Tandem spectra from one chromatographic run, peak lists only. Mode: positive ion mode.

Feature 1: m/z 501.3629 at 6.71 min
strong (>30%): 499.3371 499.3727
medium (5-30%): 104.1069 131.0851 154.9314 209.1056 227.1110 413.2396 419.1718 430.2310 431.2467 443.2519 469.3586 470.3741 483.3515 498.3772 499.2693

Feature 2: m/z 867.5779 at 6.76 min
strong (>30%): 867.5659
medium (5-30%): 425.3344 460.8658 501.3546 732.0532 865.4648

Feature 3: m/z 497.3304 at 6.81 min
strong (>30%): 397.2380 415.2458 433.2661 497.3277
medium (5-30%): 81.0701 149.1331 204.1110 225.1038 327.1027 337.2719 451.2737 479.3169

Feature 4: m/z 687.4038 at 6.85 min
strong (>30%): 234.1418 451.2506 684.3705

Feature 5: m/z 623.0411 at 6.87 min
strong (>30%): 540.0072 623.0326
medium (5-30%): 227.0710 393.9698 413.9785 415.9736 455.9883 475.9948 477.9892 478.9984 541.0106 558.0182
weak (<5%): 289.9486 331.9557

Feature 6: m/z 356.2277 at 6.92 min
strong (>30%): 135.0442
medium (5-30%): 79.0540 81.0690 91.0532 93.0698 95.0863 103.0550 104.0567 107.0860 119.0852 121.0983 131.0491 133.1024 135.1168 136.0474 147.1184 149.1336 163.1476
weak (<5%): 67.0548 92.0587 105.0685 107.0514 117.0705 123.0433 129.0692 132.0530 135.0801 145.0608 145.1010 149.0621 157.0652 161.0579 161.1335 169.1018 175.0753 215.1063

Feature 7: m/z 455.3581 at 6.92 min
strong (>30%): 95.0855 133.1006 135.1169 165.0916 397.2429 433.2603 451.2766
medium (5-30%): 81.0703 109.1018 119.0846 121.0995 136.1205 137.0965 143.0840 149.1306 157.1025 175.1494 176.1576 199.1453 201.1636 215.1723 219.1749 227.1748 231.1694 233.1926 243.1777 261.1834 263.1878 273.1930 398.2413 415.2457 416.2548 419.3317 434.2653 437.2644 452.2853

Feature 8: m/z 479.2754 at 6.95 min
strong (>30%): 165.0918 451.2701
medium (5-30%): 67.0557 69.0696 81.0695 83.0874 95.0866 131.0841 135.1181 137.1319 139.0757 149.0941 151.0754 151.1472 159.1162 163.1499 166.0922 172.1217 177.0883 177.1319 179.1060 179.1822 188.1157 189.1264 203.1000 205.1226 218.1301 221.1541 369.2816 397.2451 415.2512 416.2690 433.2583 435.2763 453.2802 477.2625

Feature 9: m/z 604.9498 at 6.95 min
strong (>30%): 359.2955 360.2971
medium (5-30%): 83.0876 109.1029 149.1342 163.1479 249.1835 263.2010 341.2836 357.2767 358.2828 361.2992 415.2520 416.2500 433.2607 434.2716 451.2728
weak (<5%): 95.0859 135.1166 181.1226 195.1345 209.1512 221.1533 223.1716 235.1698 245.1896 277.2157 313.1532 324.2784 378.2680 397.2441 417.2558 452.2756 477.2796 557.9120 603.4003

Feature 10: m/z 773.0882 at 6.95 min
strong (>30%): 399.2870
medium (5-30%): 359.2953 360.3013 400.2914 755.5225
weak (<5%): 341.2848 357.2809 401.2895 557.4136 756.5353 757.5367

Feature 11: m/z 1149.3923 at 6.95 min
strong (>30%): 399.2876 772.5782 773.0765 775.5828
medium (5-30%): 400.2895 587.4343 773.5818 774.0807 776.5902 777.6005
weak (<5%): 359.2922 401.2968 417.3022 587.9426 588.4370 736.5488 737.0495 763.5756 764.0710 764.5694 774.5860 781.5764 960.7130 961.2181 961.7338

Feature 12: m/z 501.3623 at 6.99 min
strong (>30%): 415.2522 433.2632 451.2733 501.3548
medium (5-30%): 124.0381 397.2407 398.2480 416.2568 434.2665 452.2776 499.3394
weak (<5%): 84.9605 399.2531 441.2704 453.2809 469.2755 477.2883 483.3324

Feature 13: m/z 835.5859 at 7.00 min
strong (>30%): 457.2442 459.2779 460.2846 477.2856 478.2931
medium (5-30%): 80.9474 315.1601 321.2748 341.2003 399.2901 415.2585 433.3342 434.1921 451.2696 455.3131 457.3291 458.2531 458.3305 465.3020 479.2897 499.3390 640.2172 791.5607 833.6333

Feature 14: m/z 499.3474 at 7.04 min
strong (>30%): 413.2356 415.2526 431.2475 433.2629 449.2576 451.2716 497.3231 499.3452
medium (5-30%): 124.0387 149.1320 180.1059 181.0819 227.1074 321.2864 397.2422 414.2411 416.2558 419.2447 432.2426 434.2650 447.2353 450.2645 452.2801 453.2767 477.2826 481.3248 483.3557 497.3593

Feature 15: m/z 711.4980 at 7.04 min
strong (>30%): 335.1907 353.2007
medium (5-30%): 336.1943 341.2022 354.1982 355.2089 371.2114 709.4762
weak (<5%): 253.1100 271.1277 385.2658 412.2263 449.2555

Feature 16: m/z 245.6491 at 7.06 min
strong (>30%): 124.0877
medium (5-30%): 81.0717 83.0631 93.0690 95.0834 105.0708 107.0845 109.1001 114.0328 121.1006 123.0095 131.0869 133.0992 135.1132 139.0509 141.0220 155.0847 157.1007 159.1169 161.1320 163.0259 173.0913 179.1060 183.1141 188.1131 189.1133 195.8706 197.1281 200.1070 201.1169 201.1644 207.1236 213.1648 215.1311 225.1333

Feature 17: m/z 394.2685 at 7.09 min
strong (>30%): 135.1171 147.1145 159.1169 177.0876 357.2771
medium (5-30%): 121.1020 161.1328 169.0176 230.2107 247.1064 358.2848

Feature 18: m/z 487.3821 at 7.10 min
strong (>30%): 449.2557 487.3763
medium (5-30%): 107.0851 121.0983 149.0960 165.0917 350.0463 361.2687 413.2323 414.2418 419.2542 428.2001 431.2484 432.2445 433.2762 450.2645 477.2523 485.3151 485.3618

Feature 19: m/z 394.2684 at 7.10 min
strong (>30%): 135.1166 229.1586 321.2573 337.1679 339.2651
medium (5-30%): 105.0693 149.0231 161.1342 251.0994

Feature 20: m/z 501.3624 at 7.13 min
strong (>30%): 413.2365 431.2471 449.2583 499.3408
medium (5-30%): 165.0896 414.2377 432.2510 450.2591 481.3305 482.3288 483.3424
weak (<5%): 147.1174 187.0772 203.0674 335.2591 357.2285 415.2466 433.1996 433.2538 435.2372 469.3625

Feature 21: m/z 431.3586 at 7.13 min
strong (>30%): 149.0966 151.0756 191.1059
medium (5-30%): 109.1012 123.0832 124.0096 135.1155 137.0595 145.1015 150.1008 152.0771 165.0933 176.0811 177.0903 189.1272 205.1215 265.1922 271.2039 325.3328 339.2278 357.2417 429.3137

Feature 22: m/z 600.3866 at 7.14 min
strong (>30%): 265.2524 283.2633
medium (5-30%): 157.1211 167.1436 199.1686 213.1843 247.2424 266.2572 284.2682 512.2078 598.8660
weak (<5%): 85.1019 123.1192 127.1530 129.0917 141.1620 149.1361 151.1466 153.1254 163.1477 167.1809 171.1373 181.1611 185.1550 195.1755 227.2000 248.2526 286.1447 513.2021 597.2935

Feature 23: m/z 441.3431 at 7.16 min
strong (>30%): 165.0912
medium (5-30%): 95.0850 109.1016 121.1026 140.0673 151.0759 166.0947 339.2256 357.2285
weak (<5%): 93.0696 105.0714 107.0851 111.0769 123.0831 131.0019 131.0847 137.0962 137.1344 141.0718 147.1138 149.1345 177.0887 177.1660 187.1158 187.1463 203.1478 215.0638 215.1779 217.1642 221.1978 227.1777 229.1959 247.2031 255.2036 321.2083 423.3627

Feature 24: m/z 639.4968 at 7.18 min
strong (>30%): 339.2214 357.2316 375.2424
medium (5-30%): 321.2109 340.2242 358.2340 376.2443
weak (<5%): 322.2135 359.2369 377.2444

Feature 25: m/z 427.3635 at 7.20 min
strong (>30%): 165.0918 339.2212
medium (5-30%): 137.0958 151.0753 166.0951 205.1233 321.2122 340.2242 357.2322 358.2292 375.2421
weak (<5%): 79.0544 81.0683 109.0998 149.0979 163.0743 191.1118 322.2182 341.2242

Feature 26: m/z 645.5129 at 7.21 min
strong (>30%): 345.2388 346.2701
medium (5-30%): 334.1430 335.1458 343.2098 347.2789 361.2263
weak (<5%): 323.1467 360.2397 465.2962 599.2705 642.4812 643.4138

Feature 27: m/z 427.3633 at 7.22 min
strong (>30%): 165.0911 321.2112 339.2204 357.2318
medium (5-30%): 95.0859 109.1015 137.0950 166.0957 205.1233 340.2238 358.2336 375.2384
weak (<5%): 79.0533 107.0857 121.0993 122.0734 123.1173 133.1020 136.1231 149.0976 151.0730 163.0738 163.1082 163.1452 167.1055 175.1501 179.1058 189.0916 203.1798 217.1208 322.2155 324.3246 341.2163 425.2607 427.3671

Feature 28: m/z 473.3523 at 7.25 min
strong (>30%): 165.0910
medium (5-30%): 119.0893 121.1003 131.0010 137.0995 149.0947 161.1298 166.0984 205.1171 273.1362 279.1446 321.2122 339.2174 345.2391 357.2290 375.2355 399.1923

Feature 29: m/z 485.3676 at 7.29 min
strong (>30%): 81.0700 95.0863 119.0857 133.1008 135.1205 139.1102 149.1333 159.1172 161.1338 163.1486 173.1343 177.1651 189.1641 201.1654 202.1693 230.1960 321.2765 423.3586 447.2386 482.3797 483.3498
medium (5-30%): 93.0700 105.0696 107.0844 137.0612 137.0939 147.1172 151.0747 155.0168 165.0903 203.1380 203.1818 242.1620 247.2038 411.2197 483.2087

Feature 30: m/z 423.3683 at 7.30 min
strong (>30%): 165.0915
medium (5-30%): 81.0699 95.0870 105.0701 107.0852 109.1012 119.0849 121.1002 133.1015 135.1177 137.0956 147.1149 149.1330 161.1346 163.1481 171.1174 173.1333 175.1478 187.1422 203.1791 205.1258 215.1786
weak (<5%): 97.1013 122.0755 122.1050 131.0879 135.0807 145.1042 148.1185 159.1152 179.0693 189.1641 229.1987 256.2141 270.2285 309.2561

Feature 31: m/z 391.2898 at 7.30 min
strong (>30%): 137.0593
medium (5-30%): 121.0647 138.0624 161.0976 163.0747 165.0917 177.0909 178.0924 191.1070

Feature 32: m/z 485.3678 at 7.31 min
strong (>30%): 109.1036 135.1169 163.1490 165.0918 203.1776 321.2768 423.3570 443.3484
medium (5-30%): 83.0868 95.0854 119.0873 121.0961 147.1171 149.1331 151.0752 171.1176 175.1490 177.1643 189.1628 191.1849 199.1506 204.1814 213.1209 221.1906 222.1987 230.2003 245.1814 257.2346 258.1513 273.3226 279.2172 322.2742 417.2324 424.3661 483.3684

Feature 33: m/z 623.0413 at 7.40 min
strong (>30%): 477.9900 540.0086 623.0321
medium (5-30%): 291.9426 321.2412 322.2445 351.9606 393.9725 413.9815 415.9733 455.9901 475.9932 485.3587 541.0089 558.0121 620.4045
weak (<5%): 269.9359 287.9458 331.9565 373.9634 414.9641 478.9925

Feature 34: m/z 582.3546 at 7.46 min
strong (>30%): 559.3310 577.3422
medium (5-30%): 525.3405 541.3191 542.3289 560.3353 561.3356 578.3472
weak (<5%): 284.1414 343.0656 379.2590 479.3524 494.0258 523.3035 531.3400 543.3281 559.2690

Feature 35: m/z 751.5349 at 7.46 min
strong (>30%): 590.4193 591.4221 608.4290
medium (5-30%): 299.2621 592.4312 609.4365 626.4343 627.4439 715.5007 716.5190 717.5083 751.5262
weak (<5%): 229.1983 357.2802 364.9879 439.3686 440.2784 485.3642 528.5950 610.4453 611.4460 628.4531

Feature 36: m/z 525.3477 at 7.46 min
strong (>30%): 525.3415
medium (5-30%): 221.0776 231.1385 242.1595 373.2108
weak (<5%): 185.0420 481.3553

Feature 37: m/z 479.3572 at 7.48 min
strong (>30%): 149.1304 165.0923
medium (5-30%): 81.0697 95.0879 107.0850 109.0999 111.0838 121.1011 123.1158 133.1016 135.1166 137.0960 139.1104 147.1172 161.1370 163.1496 166.0952 173.1308 175.1490 177.0901 177.1644 187.1483 189.1639 191.1075 191.1474 201.1674 203.1767 205.1199 213.1631 219.1718 227.1791 243.2093 245.1885 246.1939 283.2079 439.3562

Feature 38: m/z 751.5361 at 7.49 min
strong (>30%): 590.4196 591.4224 592.4334
medium (5-30%): 165.0911 294.2434 357.2730 400.3182 426.3419 593.4384 593.5062 594.4525 608.4307 609.4384 610.4485 626.4473 716.5236 717.5154 731.4918 733.5200 734.5059 749.5164
weak (<5%): 112.0870 715.5168 748.3385

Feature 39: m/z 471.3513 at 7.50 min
strong (>30%): 471.3444
medium (5-30%): 137.0968 151.0791 152.0830 165.0886 179.0685 235.1532 321.2776 440.2853 468.3550
weak (<5%): 97.1019 253.1589 307.1037 418.2791 469.3281

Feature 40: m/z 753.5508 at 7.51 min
strong (>30%): 592.4343 593.4396 751.5186
medium (5-30%): 165.0908 425.3389 590.4236 594.4451 608.4338 610.4459 626.4410 717.5169 718.5216
weak (<5%): 333.2414 426.3578 591.4247 611.4499 612.4542

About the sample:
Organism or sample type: Homo sapiens
MS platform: maXis
Preparation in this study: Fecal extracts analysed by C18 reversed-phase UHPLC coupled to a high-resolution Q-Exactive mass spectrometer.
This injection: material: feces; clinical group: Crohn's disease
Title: IBD Severity Part 2 Human Samples
Tags: Human, IBD, Fecal, Serum
